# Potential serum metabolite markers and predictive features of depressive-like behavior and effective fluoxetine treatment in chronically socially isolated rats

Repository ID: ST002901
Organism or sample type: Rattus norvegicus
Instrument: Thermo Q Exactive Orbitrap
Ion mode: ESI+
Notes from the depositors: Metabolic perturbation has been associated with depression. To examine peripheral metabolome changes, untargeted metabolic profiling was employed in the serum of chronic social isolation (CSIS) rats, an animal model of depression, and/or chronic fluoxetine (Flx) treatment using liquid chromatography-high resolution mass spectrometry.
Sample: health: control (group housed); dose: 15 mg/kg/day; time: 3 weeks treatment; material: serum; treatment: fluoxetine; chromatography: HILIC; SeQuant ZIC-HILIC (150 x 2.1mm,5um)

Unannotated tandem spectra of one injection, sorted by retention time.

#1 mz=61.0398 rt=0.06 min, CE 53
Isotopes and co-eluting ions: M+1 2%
+ below 5% | 59.298
+++ above 30% of base peak | 61.040

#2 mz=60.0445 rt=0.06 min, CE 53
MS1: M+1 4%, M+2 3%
+ below 5% | 51.174
+++ above 30% of base peak | 60.045

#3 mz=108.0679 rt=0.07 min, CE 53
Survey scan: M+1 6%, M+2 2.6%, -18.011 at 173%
+++ above 30% of base peak | 82.079	86.956	89.881	96.026

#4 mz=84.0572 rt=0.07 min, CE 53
+++ above 30% of base peak | 55.498	56.050	58.610

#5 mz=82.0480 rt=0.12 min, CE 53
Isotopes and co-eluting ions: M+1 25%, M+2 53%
+++ above 30% of base peak | 62.182

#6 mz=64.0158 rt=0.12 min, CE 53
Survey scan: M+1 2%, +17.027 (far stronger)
+++ above 30% of base peak | 59.224	62.373

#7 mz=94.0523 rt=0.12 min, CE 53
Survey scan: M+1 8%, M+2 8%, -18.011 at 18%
+++ above 30% of base peak | 54.034	63.908	64.953

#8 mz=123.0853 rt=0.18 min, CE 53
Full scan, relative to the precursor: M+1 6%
++ 5-30% | 68.058	80.050	95.061	95.069
+++ above 30% of base peak | 123.086

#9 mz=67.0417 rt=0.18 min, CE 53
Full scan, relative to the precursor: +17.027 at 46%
+++ above 30% of base peak | 62.195

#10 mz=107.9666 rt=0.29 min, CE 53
+++ above 30% of base peak | 60.180	62.435	75.166	75.587	89.282

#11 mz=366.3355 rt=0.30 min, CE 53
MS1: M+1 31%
+++ above 30% of base peak | 128.043	145.909	242.724	366.340

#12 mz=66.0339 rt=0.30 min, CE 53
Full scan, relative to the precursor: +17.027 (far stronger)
++ 5-30% | 54.124
+++ above 30% of base peak | 66.034

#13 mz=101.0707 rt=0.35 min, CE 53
++ 5-30% | 58.029	94.068
+++ above 30% of base peak | 60.045

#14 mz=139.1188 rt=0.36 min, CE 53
+++ above 30% of base peak | 62.957	67.986	89.018	91.952

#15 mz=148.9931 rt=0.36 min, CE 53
+++ above 30% of base peak | 54.610	57.829	62.153	62.900	68.238	83.399	91.951

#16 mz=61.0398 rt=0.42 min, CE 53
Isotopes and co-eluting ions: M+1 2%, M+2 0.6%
+ below 5% | 57.577
+++ above 30% of base peak | 61.040

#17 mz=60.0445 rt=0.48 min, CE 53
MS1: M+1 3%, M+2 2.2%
+ below 5% | 50.668	56.926	57.614
+++ above 30% of base peak | 60.045

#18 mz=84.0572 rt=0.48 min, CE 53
++ 5-30% | 52.917
+++ above 30% of base peak | 56.050

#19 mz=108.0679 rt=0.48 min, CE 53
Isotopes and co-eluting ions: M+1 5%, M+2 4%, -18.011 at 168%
+++ above 30% of base peak | 55.643	55.784	56.151	64.828	84.455	96.713

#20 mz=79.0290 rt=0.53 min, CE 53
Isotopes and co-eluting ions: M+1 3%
+++ above 30% of base peak | 52.019

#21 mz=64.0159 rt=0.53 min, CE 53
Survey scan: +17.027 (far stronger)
+++ above 30% of base peak | 50.540	50.998	52.288	56.650	59.787	62.223

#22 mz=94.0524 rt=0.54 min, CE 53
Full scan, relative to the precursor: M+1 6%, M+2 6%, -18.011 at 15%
+++ above 30% of base peak | 52.568	58.795	77.309	80.034

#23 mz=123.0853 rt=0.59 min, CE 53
++ 5-30% | 68.884	91.950	95.061
+++ above 30% of base peak | 123.086

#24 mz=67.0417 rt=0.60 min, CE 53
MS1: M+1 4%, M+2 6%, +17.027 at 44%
+++ above 30% of base peak | 53.240	57.926	63.418

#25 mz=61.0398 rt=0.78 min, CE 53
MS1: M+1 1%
+ below 5% | 50.090	50.353
+++ above 30% of base peak | 61.040

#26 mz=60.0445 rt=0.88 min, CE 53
+ below 5% | 58.721
++ 5-30% | 60.081
+++ above 30% of base peak | 60.045

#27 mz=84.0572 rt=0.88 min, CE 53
+++ above 30% of base peak | 54.238	56.050	61.833	80.844

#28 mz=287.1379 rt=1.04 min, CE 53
+++ above 30% of base peak | 65.038	69.203	70.155	78.583	89.466	91.055	114.387	131.771	226.530

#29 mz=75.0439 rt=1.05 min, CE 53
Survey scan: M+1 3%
+ below 5% | 51.519
++ 5-30% | 73.453
+++ above 30% of base peak | 75.044

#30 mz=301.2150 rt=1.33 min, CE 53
+++ above 30% of base peak | 54.501	60.374	62.220	67.727	77.471	123.600	155.540	178.364	190.714

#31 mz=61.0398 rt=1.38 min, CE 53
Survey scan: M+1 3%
+ below 5% | 58.531
+++ above 30% of base peak | 61.040

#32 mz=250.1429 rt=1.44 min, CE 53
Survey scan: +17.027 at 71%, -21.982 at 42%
+++ above 30% of base peak | 91.950	95.049	155.897	155.910	157.798	225.794

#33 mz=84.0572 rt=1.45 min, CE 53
++ 5-30% | 67.542	74.358	75.443
+++ above 30% of base peak | 56.050	61.752	61.771	64.174

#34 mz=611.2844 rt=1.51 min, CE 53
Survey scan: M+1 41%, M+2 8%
++ 5-30% | 67.920	91.952	119.114	163.849	219.092	225.209	361.148	375.160	420.226	479.244	523.230	549.159
+++ above 30% of base peak | 421.239	465.231	611.288

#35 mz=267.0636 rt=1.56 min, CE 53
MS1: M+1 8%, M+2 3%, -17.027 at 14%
+++ above 30% of base peak | 54.937	85.030	91.054	98.985	104.049

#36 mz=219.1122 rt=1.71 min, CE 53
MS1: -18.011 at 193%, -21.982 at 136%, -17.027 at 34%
+++ above 30% of base peak | 55.766	58.684	61.155	87.698	114.842	117.124	145.406

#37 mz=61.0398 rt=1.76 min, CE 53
+ below 5% | 56.440
+++ above 30% of base peak | 61.040

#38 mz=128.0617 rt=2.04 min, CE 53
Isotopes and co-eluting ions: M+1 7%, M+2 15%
+ below 5% | 68.050	82.065	91.050
++ 5-30% | 78.047	85.076	90.042	102.001	102.047	111.055
+++ above 30% of base peak | 128.062

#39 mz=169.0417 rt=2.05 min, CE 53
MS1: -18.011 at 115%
+ below 5% | 60.086	63.023	64.026	65.039	81.892	90.047
++ 5-30% | 89.039	90.042	91.050	100.997	102.000	127.013
+++ above 30% of base peak | 128.016

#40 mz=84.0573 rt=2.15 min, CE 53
+++ above 30% of base peak | 56.050	70.958

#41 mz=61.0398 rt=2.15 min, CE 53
+ below 5% | 51.880	53.493
+++ above 30% of base peak | 61.040

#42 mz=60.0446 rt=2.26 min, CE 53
+ below 5% | 51.555
+++ above 30% of base peak | 60.045

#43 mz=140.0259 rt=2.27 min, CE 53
++ 5-30% | 72.984	76.026	136.094
+++ above 30% of base peak | 99.000

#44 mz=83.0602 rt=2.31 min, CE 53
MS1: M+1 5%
+++ above 30% of base peak | 56.050

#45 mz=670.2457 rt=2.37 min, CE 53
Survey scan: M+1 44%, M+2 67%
++ 5-30% | 73.023	81.014	89.039	91.036	111.099	207.058	412.186	512.745
+++ above 30% of base peak | 125.016

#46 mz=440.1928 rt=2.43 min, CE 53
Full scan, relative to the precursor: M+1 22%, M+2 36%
++ 5-30% | 63.931	68.927	85.884	91.951	108.970	115.844	216.219	274.721
+++ above 30% of base peak | 125.016

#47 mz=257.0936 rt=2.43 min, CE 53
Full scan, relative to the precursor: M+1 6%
++ 5-30% | 55.922	91.951	127.012	143.081	181.019	183.827	239.085
+++ above 30% of base peak | 58.029	128.016	142.074	155.027	257.095

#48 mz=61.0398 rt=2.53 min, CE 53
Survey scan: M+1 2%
+++ above 30% of base peak | 61.040

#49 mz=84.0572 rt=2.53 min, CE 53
++ 5-30% | 60.028	62.003
+++ above 30% of base peak | 56.050

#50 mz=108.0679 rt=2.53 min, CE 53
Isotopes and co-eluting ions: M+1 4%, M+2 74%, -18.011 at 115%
+++ above 30% of base peak | 56.857	59.474	76.492	79.169	91.954	96.165	105.408

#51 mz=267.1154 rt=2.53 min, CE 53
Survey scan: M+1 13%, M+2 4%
+++ above 30% of base peak | 82.105	91.952	103.055	104.058	127.013	128.016	133.072	148.095	156.003	201.964

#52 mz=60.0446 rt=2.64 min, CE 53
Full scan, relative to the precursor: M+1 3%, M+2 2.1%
+ below 5% | 52.137	53.679	57.539
+++ above 30% of base peak | 60.045

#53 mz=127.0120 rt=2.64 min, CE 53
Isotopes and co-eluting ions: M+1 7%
+++ above 30% of base peak | 86.060	127.013

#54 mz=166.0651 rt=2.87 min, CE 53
+ below 5% | 63.023	65.039	72.984	148.041
++ 5-30% | 59.063	61.002	89.039	90.047	99.000
+++ above 30% of base peak | 125.016

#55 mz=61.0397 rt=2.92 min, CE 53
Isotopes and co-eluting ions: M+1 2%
+ below 5% | 50.536
+++ above 30% of base peak | 61.040

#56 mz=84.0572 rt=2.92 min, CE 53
++ 5-30% | 63.998
+++ above 30% of base peak | 56.050

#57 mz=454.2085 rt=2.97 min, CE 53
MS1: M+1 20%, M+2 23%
++ 5-30% | 69.953	89.983	125.887	136.137	140.956
+++ above 30% of base peak | 125.016

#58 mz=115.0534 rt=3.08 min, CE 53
++ 5-30% | 51.925	74.015	89.039
+++ above 30% of base peak | 115.055

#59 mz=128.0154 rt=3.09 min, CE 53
++ 5-30% | 50.991	91.050
+++ above 30% of base peak | 78.047	90.042	102.047	128.016

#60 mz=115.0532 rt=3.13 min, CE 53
+ below 5% | 58.002
++ 5-30% | 65.039	89.039
+++ above 30% of base peak | 115.055

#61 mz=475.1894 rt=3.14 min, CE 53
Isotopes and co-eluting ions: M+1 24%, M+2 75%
++ 5-30% | 51.419	53.789	58.578	59.108	60.920	128.653	191.746	202.275	221.293	254.300	392.531
+++ above 30% of base peak | 125.015

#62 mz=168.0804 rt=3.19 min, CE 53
+ below 5% | 63.023	65.039	74.981
++ 5-30% | 90.047	100.997
+++ above 30% of base peak | 89.039	127.013

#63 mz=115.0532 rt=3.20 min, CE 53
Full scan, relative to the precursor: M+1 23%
++ 5-30% | 71.013	74.981	88.040
+++ above 30% of base peak | 70.065	115.055

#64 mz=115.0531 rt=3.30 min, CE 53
+ below 5% | 59.912	98.879
++ 5-30% | 65.039	89.039	91.951	97.109
+++ above 30% of base peak | 115.054

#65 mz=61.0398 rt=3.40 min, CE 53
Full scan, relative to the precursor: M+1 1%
+++ above 30% of base peak | 61.040

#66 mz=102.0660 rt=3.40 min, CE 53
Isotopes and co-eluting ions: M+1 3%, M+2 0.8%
+++ above 30% of base peak | 61.040

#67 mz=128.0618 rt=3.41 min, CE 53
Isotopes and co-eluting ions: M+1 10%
++ 5-30% | 55.055	82.066	102.047
+++ above 30% of base peak | 128.062

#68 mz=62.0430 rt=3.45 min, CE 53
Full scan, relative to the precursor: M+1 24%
+++ above 30% of base peak | 62.037	62.043

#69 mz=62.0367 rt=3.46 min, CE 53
+++ above 30% of base peak | 62.037	62.043

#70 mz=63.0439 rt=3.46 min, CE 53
+++ above 30% of base peak | 63.044

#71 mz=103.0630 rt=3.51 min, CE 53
+++ above 30% of base peak | 61.040	62.037	62.043

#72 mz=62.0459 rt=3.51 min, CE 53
+++ above 30% of base peak | 62.037	62.043

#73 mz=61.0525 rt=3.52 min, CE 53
+++ above 30% of base peak | 61.040

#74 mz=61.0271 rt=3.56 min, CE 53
+++ above 30% of base peak | 61.040
